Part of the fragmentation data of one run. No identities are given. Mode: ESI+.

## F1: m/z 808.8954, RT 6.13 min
125.0002:6%
184.0735:100%
185.0763:39%
186.0778:16%
805.9761:13%

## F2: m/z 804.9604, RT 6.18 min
184.0733:83%
185.0769:11%
621.4837:87%
745.4751:85%
758.5668:47%
759.5693:51%
782.5674:82%
783.5706:100%
784.5710:47%
785.5764:20%

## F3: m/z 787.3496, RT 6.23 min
125.0030:13%
184.0730:100%
185.0762:33%
186.0775:32%
187.0801:10%
496.3359:9%
575.4938:9%
758.5678:100%
760.5598:8%
782.5667:39%

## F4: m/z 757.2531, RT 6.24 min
124.9990:7%
184.0728:100%
185.0796:20%

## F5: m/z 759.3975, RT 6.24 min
125.0000:7%
184.0731:100%
185.0759:20%
757.1345:6%

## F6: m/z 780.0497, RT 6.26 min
184.0730:56%
185.0759:4%
758.5685:64%
759.5723:100%
760.5754:16%

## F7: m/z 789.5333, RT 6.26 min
184.0750:13%
502.3316:10%
526.3396:4%
604.5447:4%
661.4099:9%
759.5612:12%
783.5795:6%
784.5659:5%
786.9891:6%
789.5415:100%

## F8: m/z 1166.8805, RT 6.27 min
184.0727:9%
758.5670:100%
759.5703:46%
782.5674:54%
783.5700:26%

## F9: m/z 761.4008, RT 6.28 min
125.0005:5%
184.0734:100%
185.0760:33%
186.0773:16%

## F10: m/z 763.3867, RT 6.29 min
125.0011:4%
184.0729:100%
185.0766:46%
186.0787:63%
187.0818:14%
760.5880:6%
761.5750:4%

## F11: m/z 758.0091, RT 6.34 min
184.0729:100%

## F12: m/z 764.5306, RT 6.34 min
579.5318:96%
623.4992:100%
764.5245:100%

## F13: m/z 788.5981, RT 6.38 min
184.0728:14%
185.0752:5%
186.0761:6%
187.0803:1%
603.5362:2%
758.5745:2%
784.5868:1%
785.6057:1%
786.5771:1%
788.5936:100%

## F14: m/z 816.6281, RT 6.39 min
184.0730:60%
504.3492:4%
505.3535:5%
526.3358:5%
675.5367:9%
758.5673:100%
784.5828:6%
808.5800:19%
809.5942:4%
810.6053:8%

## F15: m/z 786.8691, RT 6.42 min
125.0000:6%
184.0734:100%
185.0762:55%
186.0778:28%
784.0627:14%

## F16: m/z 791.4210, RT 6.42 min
184.0727:100%
185.0769:15%
186.0760:6%
605.5520:17%
606.5504:26%
649.5156:16%
650.5256:49%
782.5491:6%
784.5814:20%
786.5874:31%

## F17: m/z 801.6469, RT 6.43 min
184.0734:17%
219.1752:4%
782.0599:4%
784.5852:100%
785.5920:4%
801.6459:32%

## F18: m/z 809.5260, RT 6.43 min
184.0736:100%
185.0769:14%
806.9932:3%

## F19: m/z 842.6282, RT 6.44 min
184.0737:16%
784.5824:100%
842.6265:27%

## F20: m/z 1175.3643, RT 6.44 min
184.0731:12%
746.5656:15%
747.5673:13%
758.5672:29%
782.5592:12%
782.5833:7%
784.5847:100%
785.5897:37%
808.5827:32%
1175.3539:8%

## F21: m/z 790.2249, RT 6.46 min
184.0715:81%
185.0730:7%
186.0778:14%
187.0789:6%
605.5439:58%
649.5156:100%
735.5008:6%
772.5696:6%
778.5685:10%
784.5991:9%

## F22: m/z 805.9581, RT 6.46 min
184.0726:51%
185.0751:4%
784.5821:100%
785.5845:94%

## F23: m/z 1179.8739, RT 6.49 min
184.0719:21%
731.6012:77%
732.6069:49%
733.6108:13%
766.5788:37%
767.5751:17%
784.5812:100%
785.5863:51%
808.5805:57%
809.5836:31%

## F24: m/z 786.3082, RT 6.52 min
124.9993:5%
184.0734:100%
185.0762:19%

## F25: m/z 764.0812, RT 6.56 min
184.0717:100%
185.0726:24%
566.5428:13%
579.5311:50%
584.5696:13%
731.6021:13%
735.5767:16%
736.5833:15%
742.5793:31%
758.5436:13%

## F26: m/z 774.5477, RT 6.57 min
124.9985:3%
184.0720:100%
185.0751:23%
186.0767:8%
734.5629:11%
758.5656:4%

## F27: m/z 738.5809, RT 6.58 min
184.0739:18%
185.0759:2%
186.0766:8%
187.0819:3%
597.4938:1%
597.5214:6%
738.5778:100%

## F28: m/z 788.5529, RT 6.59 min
184.0742:100%
185.0755:20%
729.4855:41%
760.5703:21%
766.5822:18%
773.5778:31%
774.5869:12%
784.5810:73%
785.5900:25%
786.5969:22%

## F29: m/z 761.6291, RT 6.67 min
86.0983:3%
125.0010:8%
184.0741:100%
185.0766:39%
759.1411:14%

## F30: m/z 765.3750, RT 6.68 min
127.0091:5%
184.0738:100%
185.0765:64%
186.0767:45%
187.0822:7%
579.5283:22%
580.5266:50%
760.5760:23%
762.1454:6%
762.5938:37%

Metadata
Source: Homo sapiens
Sample: material: plasma; time: visit 3; clinical group: metabolic syndrome
Project: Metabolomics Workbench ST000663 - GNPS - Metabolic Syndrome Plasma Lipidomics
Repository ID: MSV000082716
